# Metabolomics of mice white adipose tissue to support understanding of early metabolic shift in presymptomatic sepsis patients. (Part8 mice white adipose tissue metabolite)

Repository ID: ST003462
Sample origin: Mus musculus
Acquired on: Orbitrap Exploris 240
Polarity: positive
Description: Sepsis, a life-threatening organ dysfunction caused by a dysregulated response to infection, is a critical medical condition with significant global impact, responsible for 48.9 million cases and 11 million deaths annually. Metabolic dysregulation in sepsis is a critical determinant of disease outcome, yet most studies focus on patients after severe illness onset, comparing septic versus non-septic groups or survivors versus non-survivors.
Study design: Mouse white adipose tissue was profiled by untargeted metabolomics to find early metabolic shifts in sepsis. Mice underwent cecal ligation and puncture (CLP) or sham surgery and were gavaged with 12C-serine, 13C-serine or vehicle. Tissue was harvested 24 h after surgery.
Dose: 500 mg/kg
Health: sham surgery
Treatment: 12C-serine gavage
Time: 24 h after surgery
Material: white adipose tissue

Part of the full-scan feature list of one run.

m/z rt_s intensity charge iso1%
255.158 567 8.7e4 - -
446.801 567 8.6e4 - -
513.322 567 7.9e4 - -
127.112 567 7.0e4 - -
482.405 567 6.6e4 - -
267.268 567 2.9e5 - -
364.227 567 2.0e5 - -
615.957 567 1.8e5 - -
623.453 567 1.4e5 2 92
294.920 567 8.3e4 - -
300.290 567 7.1e4 - -
697.432 568 4.9e5 2 82
344.227 568 3.1e5 - -
393.309 568 2.2e5 - -
407.294 568 1.5e5 - -
349.181 568 1.2e5 - -
239.200 568 7.3e4 - -
350.947 568 7.2e4 - -
467.874 569 7.2e4 - -
615.456 570 3.3e5 - -
214.216 570 1.2e5 - -
135.117 570 7.5e4 - -
649.303 570 7.2e4 - -
601.440 570 1.9e5 - -
704.516 570 1.0e5 - -
109.065 570 9.1e4 - -
111.080 571 8.4e4 - -
272.258 571 8.4e4 - -
660.489 572 1.6e5 - -
548.452 572 8.4e4 - -
65.264 572 7.2e4 - -
357.300 572 6.9e4 - -
616.462 572 3.0e5 - -
395.277 572 1.3e5 - -
249.206 572 8.7e4 - -
557.348 572 8.7e4 - -
264.253 573 3.1e5 - -
269.209 573 2.9e5 - -
572.436 573 2.4e5 - -
280.225 573 2.1e5 - -
469.294 573 1.2e5 - -
199.133 573 1.1e5 - -
188.128 573 9.3e4 - -
129.055 573 8.6e4 - -
70.065 573 8.4e4 - -
570.458 573 6.6e4 - -
528.411 574 4.1e5 - -
361.222 574 2.2e5 - -
434.276 574 1.2e5 - -
72.044 574 1.1e5 - -
183.138 574 8.8e4 - -
484.385 574 4.7e5 1 25
601.941 574 1.0e5 - -
127.112 574 8.7e4 - -
308.280 575 5.9e5 1 20
352.306 575 5.2e5 1 15
440.358 575 5.0e5 1 24
408.253 575 1.7e5 - -
313.236 575 1.0e5 - -
128.107 575 9.6e4 - -
298.310 575 8.7e4 - -
313.310 575 7.4e4 - -
284.331 576 6.2e5 1 22
223.169 576 9.8e4 - -
287.149 576 8.9e4 - -
441.297 576 7.6e4 - -
936.568 576 5.0e5 1 52
579.426 576 1.8e5 - -
468.788 576 1.4e5 - -
472.780 576 7.7e4 - -
187.133 576 6.7e4 - -
330.337 577 6.0e5 1 19
644.494 577 2.4e5 1 37
298.274 577 1.6e5 - -
115.039 577 1.4e5 - -
446.775 577 1.2e5 - -
261.242 577 7.2e4 - -
300.290 577 6.9e4 - -
724.451 578 4.6e5 1 40
341.172 578 1.9e5 - -
280.263 578 1.2e5 - -
235.206 578 9.8e4 - -
189.112 578 8.2e4 - -
272.258 578 7.5e4 - -
491.309 578 1.0e5 - -
105.070 578 9.5e4 - -
433.275 579 4.2e5 2 61
241.216 579 2.3e5 - -
320.243 579 2.1e5 - -
355.285 579 1.5e5 - -
193.970 579 7.1e4 - -
294.920 579 6.9e4 - -
174.962 579 6.7e4 - -
387.274 580 2.1e5 - -
768.477 580 1.9e5 - -
452.280 580 1.7e5 - -
395.277 580 1.4e5 - -
298.347 580 1.3e5 - -
443.241 580 1.0e5 - -
253.180 580 8.5e4 - -
239.201 580 7.6e4 - -
241.180 580 7.5e4 - -
111.080 580 6.8e4 - -
375.290 580 5.0e5 2 47
366.777 580 1.0e5 - -
149.096 580 9.2e4 - -
113.096 580 8.2e4 - -
291.195 580 8.1e4 - -
496.306 581 2.4e5 - -
139.112 581 1.9e5 - -
557.414 581 1.6e5 - -
332.279 581 1.5e5 - -
397.304 582 3.9e5 2 48
325.178 582 1.9e5 - -
199.133 582 1.8e5 - -
301.216 582 1.4e5 - -
315.134 582 8.3e4 - -
99.080 582 7.7e4 - -
593.442 582 2.9e5 - -
419.818 582 1.4e5 2 75
675.419 582 7.3e4 - -
507.793 582 7.2e4 - -
115.039 583 1.3e5 - -
557.915 583 1.1e5 - -
72.044 583 9.2e4 - -
281.912 583 8.4e4 - -
103.075 583 7.6e4 - -
237.221 583 7.6e4 - -
526.431 583 7.4e4 - -
441.330 584 1.9e5 - -
532.710 584 8.8e4 - -
694.496 584 8.0e4 - -
631.894 584 7.7e4 - -
144.983 584 7.6e4 - -
318.264 584 5.2e5 - -
593.944 584 2.5e5 - -
463.343 584 1.5e5 - -
495.224 584 8.7e4 - -
213.185 584 7.4e4 - -
584.358 585 5.3e5 1 41
372.347 585 4.1e5 1 23
394.330 585 2.1e5 - -
177.112 585 1.7e5 - -
70.073 585 1.1e5 - -
71.049 585 1.0e5 - -
295.226 585 7.5e4 - -
469.329 585 7.4e4 - -
67.054 585 7.2e4 - -
540.332 586 3.6e5 1 44
449.318 586 2.6e5 - -
391.315 586 1.3e5 - -
296.899 586 9.5e4 - -
446.801 586 9.0e4 - -
154.123 586 6.9e4 - -
337.932 586 6.2e4 - -
343.296 587 1.8e5 - -
88.022 587 7.0e4 - -
174.962 587 6.4e4 - -
359.243 588 7.6e4 - -
183.138 588 7.0e4 - -
302.305 588 6.1e4 - -
267.194 588 1.8e5 - -
115.039 588 1.2e5 - -
183.174 588 7.9e4 - -
98.079 588 7.9e4 - -
113.096 588 7.5e4 - -
199.126 588 7.4e4 - -
253.142 588 7.3e4 - -
206.988 588 6.9e4 - -
479.371 588 6.7e4 - -
229.143 588 5.5e4 - -
406.120 589 2.9e5 - -
249.206 589 8.0e4 - -
285.298 589 7.6e4 - -
227.201 589 3.3e5 - -
209.190 589 1.9e5 - -
535.400 589 1.2e5 2 92
316.285 589 1.1e5 - -
244.227 589 1.0e5 - -
193.122 589 9.0e4 - -
315.253 589 6.3e4 - -
148.097 589 6.2e4 - -
268.227 589 6.0e4 - -
192.009 589 5.8e4 - -
84.044 590 7.2e4 - -
397.272 590 6.9e4 - -
571.931 591 1.8e5 - -
299.222 591 1.1e5 - -
543.842 591 9.9e4 - -
361.222 591 8.1e4 - -
109.065 591 6.9e4 - -
556.442 591 6.3e4 - -
190.988 591 6.3e4 - -
214.217 592 2.0e5 - -
383.141 592 1.8e5 - -
115.039 592 1.5e5 - -
240.232 592 1.1e5 - -
339.214 592 9.8e4 - -
233.175 592 6.4e4 - -
207.174 592 6.3e4 - -
245.051 592 6.0e4 - -
189.112 593 1.3e5 - -
517.779 593 8.0e4 - -
528.767 593 7.2e4 - -
135.102 593 6.2e4 - -
133.961 593 6.1e4 - -
301.238 593 1.6e5 - -
631.393 593 9.5e4 2 75
143.070 593 8.5e4 - -
168.102 593 7.5e4 - -
297.279 593 7.4e4 - -
503.799 593 6.4e4 - -
571.429 594 2.6e5 1 33
513.387 594 1.1e5 - -
557.348 594 1.0e5 - -
255.158 594 8.3e4 - -
447.283 594 6.9e4 - -
265.216 594 6.4e4 - -
311.220 595 1.3e5 - -
237.185 595 7.5e4 - -
97.101 595 7.0e4 - -
67.054 595 6.6e4 - -
289.274 595 6.6e4 - -
114.055 595 6.0e4 - -
289.237 595 1.8e5 - -
177.956 595 6.9e4 - -
314.269 596 9.4e4 - -
355.245 596 7.4e4 - -
125.032 596 7.3e4 - -
659.481 596 7.2e4 - -
261.185 596 7.1e4 - -
313.177 596 7.0e4 - -
141.001 596 5.7e4 - -
268.227 597 7.8e4 - -
313.310 597 7.1e4 - -
365.303 597 6.5e4 - -
412.379 597 1.7e5 - -
356.352 597 1.3e5 - -
127.112 597 1.3e5 - -
246.862 597 8.6e4 - -
333.264 597 8.5e4 - -
499.815 597 7.5e4 - -
285.242 598 3.8e5 - -
329.211 598 2.0e5 - -
243.195 598 1.6e5 - -
276.290 598 1.5e5 - -
570.421 598 1.4e5 - -
614.448 598 1.1e5 - -
237.221 598 9.8e4 - -
295.226 598 8.7e4 - -
225.185 598 7.4e4 - -
579.362 598 7.0e4 - -
446.802 598 6.5e4 - -
331.889 598 6.5e4 - -
526.432 598 6.0e4 - -
380.301 599 9.5e4 - -
285.206 599 7.1e4 - -
521.773 599 6.2e4 - -
119.086 599 5.6e4 - -
371.101 599 3.9e5 1 36
480.157 599 3.7e5 1 46
445.120 599 3.3e5 1 39
223.064 599 2.8e5 - -
526.395 599 1.6e5 - -
438.343 599 1.2e5 - -
482.369 599 1.1e5 - -
193.970 599 8.2e4 - -
518.813 599 7.6e4 - -
415.211 599 6.6e4 - -
297.082 600 3.3e5 - -
167.055 600 1.5e5 - -
163.075 600 8.4e4 - -
183.138 600 8.0e4 - -
270.279 600 7.9e4 - -
196.126 600 6.8e4 - -
135.969 600 5.7e4 - -
197.154 601 9.2e4 - -
174.962 601 8.5e4 - -
103.050 601 6.8e4 - -
609.881 601 6.6e4 - -
472.780 601 7.7e4 - -
85.101 601 6.5e4 - -
564.359 602 8.3e4 - -
291.195 602 7.8e4 - -
520.339 603 3.2e5 - -
358.241 603 1.3e5 - -
400.342 603 1.3e5 - -
359.243 603 8.6e4 - -
261.242 603 8.5e4 - -
325.235 603 7.9e4 - -
353.230 603 3.5e5 1 19
294.240 603 2.7e5 - -
367.251 603 1.7e5 - -
491.374 603 9.7e4 - -
549.508 603 6.3e4 - -
106.086 603 6.2e4 - -
258.214 604 9.7e4 - -
313.310 604 9.7e4 - -
348.275 604 9.2e4 - -
153.127 604 7.9e4 - -
285.298 604 7.7e4 - -
185.154 604 7.4e4 - -
284.267 604 6.7e4 - -
479.371 604 6.4e4 - -
148.097 604 6.2e4 - -
300.290 604 6.1e4 - -
549.416 605 2.0e5 2 66
649.303 605 8.5e4 - -
398.232 605 8.3e4 - -
136.990 605 6.7e4 - -
380.337 605 9.3e4 - -
548.452 605 8.3e4 - -
440.268 605 7.5e4 - -
637.469 605 6.4e4 - -
365.303 605 5.9e4 - -
287.269 605 5.5e4 - -
326.147 606 6.8e4 - -
309.240 607 1.1e5 - -
503.799 607 6.4e4 - -
245.051 607 5.9e4 - -
469.295 607 1.1e5 - -
199.126 607 7.0e4 - -
691.351 607 6.2e4 - -
601.374 607 5.8e4 - -
360.363 608 1.6e5 - -
127.075 608 7.2e4 - -
230.183 608 6.6e4 - -
267.158 608 5.8e4 - -
113.096 608 7.2e4 - -
239.200 608 7.2e4 - -
237.221 608 7.1e4 - -
469.361 608 6.6e4 - -
282.204 608 5.5e4 - -
131.070 609 7.0e4 - -
250.214 610 1.9e5 - -
115.039 610 1.3e5 - -
86.060 610 8.3e4 - -
206.988 610 6.9e4 - -
184.133 610 6.5e4 - -
158.962 610 6.3e4 - -
380.301 610 5.7e4 - -
313.274 610 4.5e5 1 21
481.817 610 9.1e4 - -
455.288 610 6.9e4 - -
315.134 610 6.7e4 - -
163.112 610 6.5e4 - -
177.956 610 6.1e4 - -
87.077 611 2.5e5 - -
760.584 611 1.4e5 - -
193.970 611 9.4e4 - -
526.431 611 7.7e4 - -
579.362 611 7.2e4 - -
135.102 611 6.7e4 - -
215.126 611 5.8e4 - -
168.102 611 5.7e4 - -
653.406 612 7.1e4 - -
384.838 612 6.4e4 - -
321.240 612 1.5e5 - -
207.159 612 7.8e4 - -
701.409 613 9.9e4 - -
586.453 613 7.5e4 - -
287.269 613 6.2e4 - -
615.455 613 6.1e4 - -
387.322 614 1.2e5 - -
542.427 614 9.6e4 - -
498.399 614 8.1e4 - -
172.170 614 7.6e4 - -
89.964 614 7.2e4 - -
319.284 614 6.9e4 - -
440.869 614 5.5e4 - -
291.195 615 7.4e4 - -
700.262 615 7.2e4 - -
257.248 615 7.0e4 - -
278.269 616 9.9e4 - -
89.085 616 8.6e4 - -
512.416 616 8.4e4 - -
361.222 616 7.8e4 - -
716.437 616 7.6e4 - -
297.279 616 7.6e4 - -
283.225 616 7.3e4 - -
199.133 616 6.6e4 - -
253.946 616 6.5e4 - -
177.956 616 5.9e4 - -
722.505 616 5.5e4 - -
320.316 616 2.2e5 - -
303.289 616 1.8e5 - -
326.269 616 1.2e5 - -
383.246 616 1.1e5 - -
521.829 616 1.0e5 - -
454.374 616 9.3e4 - -
354.270 616 8.4e4 - -
415.211 616 8.0e4 - -
192.008 616 6.5e4 - -
233.175 616 5.8e4 - -
300.290 616 5.8e4 - -
385.154 617 3.8e5 - -
311.295 617 1.4e5 - -
394.214 617 1.3e5 - -
281.210 617 1.0e5 - -
410.347 617 8.9e4 - -
